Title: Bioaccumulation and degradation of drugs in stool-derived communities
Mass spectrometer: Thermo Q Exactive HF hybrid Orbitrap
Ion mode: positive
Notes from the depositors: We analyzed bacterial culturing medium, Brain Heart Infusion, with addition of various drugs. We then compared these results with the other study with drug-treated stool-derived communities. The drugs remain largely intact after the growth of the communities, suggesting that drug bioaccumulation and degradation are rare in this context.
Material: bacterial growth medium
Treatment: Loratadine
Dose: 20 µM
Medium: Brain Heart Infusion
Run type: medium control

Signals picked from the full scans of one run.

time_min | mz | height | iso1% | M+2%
1.57 | 366.1848 | 6.3e5 | - | -
1.57 | 305.1528 | 4.6e5 | - | -
1.57 | 94.0655 | 3.2e6 | - | -
1.57 | 121.0762 | 1.9e6 | 9 | -
1.57 | 145.0761 | 1.5e6 | - | -
1.57 | 98.0968 | 1.3e6 | - | -
1.57 | 558.2924 | 4.5e5 | - | -
1.57 | 271.1765 | 3.8e5 | - | -
1.57 | 154.0499 | 3.7e5 | - | -
1.57 | 273.1235 | 3.4e5 | - | -
1.57 | 235.1078 | 3.3e5 | - | -
1.57 | 269.1609 | 3.3e5 | - | -
1.57 | 174.0761 | 3.2e5 | - | -
1.57 | 202.1438 | 3.0e5 | - | -
1.58 | 224.9957 | 5.6e5 | - | -
1.58 | 323.1239 | 3.2e5 | - | -
1.59 | 144.1019 | 9.6e5 | - | -
1.59 | 101.1076 | 9.6e5 | - | -
1.59 | 194.0813 | 3.3e5 | - | -
1.59 | 319.1183 | 3.0e6 | 10 | -
1.59 | 380.1499 | 9.8e5 | - | -
1.59 | 225.1233 | 7.6e5 | - | -
1.59 | 89.0601 | 5.4e5 | - | -
1.59 | 361.1733 | 4.8e5 | - | -
1.60 | 148.0968 | 3.3e6 | 7 | -
1.60 | 211.1077 | 1.8e6 | 8 | 15
1.60 | 237.1597 | 1.7e6 | 17 | -
1.60 | 257.1283 | 9.6e5 | - | -
1.60 | 209.1284 | 8.7e5 | - | -
1.60 | 138.0914 | 7.3e5 | - | -
1.60 | 288.1917 | 7.2e5 | - | -
1.60 | 373.2447 | 7.2e5 | - | -
1.60 | 239.1754 | 5.7e5 | - | -
1.60 | 248.1127 | 5.7e5 | - | -
1.60 | 230.1400 | 5.2e5 | - | -
1.60 | 215.9955 | 4.7e5 | - | -
1.60 | 192.1495 | 3.6e5 | - | -
1.60 | 98.0716 | 3.3e5 | - | -
1.60 | 126.0745 | 3.2e5 | - | -
1.60 | 256.1181 | 3.1e5 | - | -
